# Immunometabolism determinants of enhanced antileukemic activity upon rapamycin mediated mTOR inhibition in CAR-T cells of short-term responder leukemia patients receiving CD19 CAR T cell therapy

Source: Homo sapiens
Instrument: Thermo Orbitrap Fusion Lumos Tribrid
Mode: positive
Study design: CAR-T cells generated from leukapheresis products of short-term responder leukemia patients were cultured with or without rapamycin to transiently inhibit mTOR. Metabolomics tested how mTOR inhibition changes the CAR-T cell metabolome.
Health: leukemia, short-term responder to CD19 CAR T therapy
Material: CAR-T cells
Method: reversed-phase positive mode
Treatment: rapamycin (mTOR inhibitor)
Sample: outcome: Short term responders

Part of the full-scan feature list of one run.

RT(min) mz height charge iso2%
16.79 235.1327 8.3e5 - -
16.79 812.6159 7.0e5 - -
16.79 335.2202 6.7e5 - -
16.79 255.1955 6.6e5 - -
16.79 581.3298 6.4e5 - -
16.79 171.1492 5.9e5 - -
16.80 752.5578 1.3e6 1 -
16.80 427.1939 1.3e6 - -
16.80 503.1077 1.0e6 - -
16.80 828.5509 1.0e6 1 -
16.80 279.1204 1.0e6 - -
16.80 401.1572 9.8e5 - -
16.80 335.1833 8.2e5 - -
16.80 400.2024 7.4e5 - -
16.80 511.2881 6.4e5 - -
16.80 463.4142 5.8e5 - -
16.80 327.2164 5.7e5 - -
16.80 146.9770 5.3e5 - -
16.80 304.2120 5.3e5 - -
16.81 330.1606 1.7e6 - -
16.81 281.1364 1.7e6 - -
16.81 297.1692 1.3e6 - -
16.81 429.0887 1.3e6 - -
16.81 481.2408 1.2e6 - -
16.81 423.2362 1.1e6 - -
16.81 804.5509 1.0e6 - -
16.81 248.0589 1.0e6 - -
16.81 768.5525 6.5e5 - -
16.81 385.1623 6.1e5 - -
16.81 308.0260 6.0e5 - -
16.82 283.1154 1.2e6 - -
16.82 363.1780 7.5e5 - -
16.82 475.2144 6.7e5 - -
16.82 417.3709 6.7e5 - -
16.82 335.1465 6.3e5 - -
16.82 161.0960 5.5e5 - -
16.82 219.1381 5.5e5 - -
16.83 267.1206 1.6e6 - -
16.83 783.1858 1.0e6 - -
16.83 784.5780 9.7e5 - -
16.83 794.5680 9.2e5 - -
16.83 751.5457 9.0e5 - -
16.83 349.1623 8.3e5 - -
16.83 440.2336 6.4e5 - -
16.83 403.1727 6.0e5 - -
16.83 537.2670 5.7e5 - -
16.83 782.2272 5.3e5 - -
16.83 166.0975 5.0e5 - -
16.83 169.1223 4.4e5 - -
16.83 422.2750 4.4e5 - -
16.84 395.3883 1.8e6 1 -
16.84 781.1868 1.4e6 - -
16.84 403.2311 7.5e5 - -
16.84 175.1118 6.6e5 - -
16.84 745.5575 5.7e5 - -
16.84 383.1466 5.0e5 - -
16.84 296.1554 5.0e5 - -
16.84 122.1017 4.7e5 - -
16.84 277.1046 4.3e5 - -
16.85 157.0859 5.5e5 - -
16.85 399.1624 5.5e5 - -
16.85 518.2647 5.4e5 - -
16.85 191.1067 5.2e5 - -
16.85 377.1568 4.4e5 - -
16.85 125.0709 4.1e5 - -
16.86 166.0863 8.0e5 - -
16.86 228.2324 4.9e5 - -
16.86 413.1575 4.1e5 - -
16.87 306.8950 9.3e5 - -
16.87 743.1940 5.7e5 - -
16.87 329.1363 5.1e5 - -
16.87 192.1019 4.7e5 - -
16.87 295.2270 4.3e5 - -
16.87 320.1706 4.2e5 - -
16.87 137.1325 3.9e5 - -
16.88 238.9074 9.1e5 - -
16.88 105.9536 7.7e5 - -
16.88 154.0863 6.1e5 - -
16.88 364.1967 3.8e5 - -
16.88 243.1229 3.7e5 - -
16.89 679.4482 1.0e6 - -
16.89 112.5193 9.7e5 - -
16.89 239.1490 5.8e5 - -
16.89 209.1535 4.5e5 - -
16.89 289.1647 3.5e5 - -
16.90 180.1020 1.6e6 - -
16.90 466.2648 4.2e5 - -
16.91 188.9786 1.2e6 - -
16.91 786.6000 9.9e5 - -
16.91 359.8770 8.5e5 - -
16.91 454.2648 6.7e5 - -
16.91 116.9719 5.4e5 - -
16.91 153.0328 4.9e5 - -
16.91 386.8379 4.7e5 - -
16.91 235.1694 4.4e5 - -
16.91 388.2328 4.4e5 - -
16.91 851.2514 3.4e5 - -
16.91 388.2544 3.3e5 - -
16.92 332.9162 1.4e6 - -
16.92 257.9394 1.4e6 - -
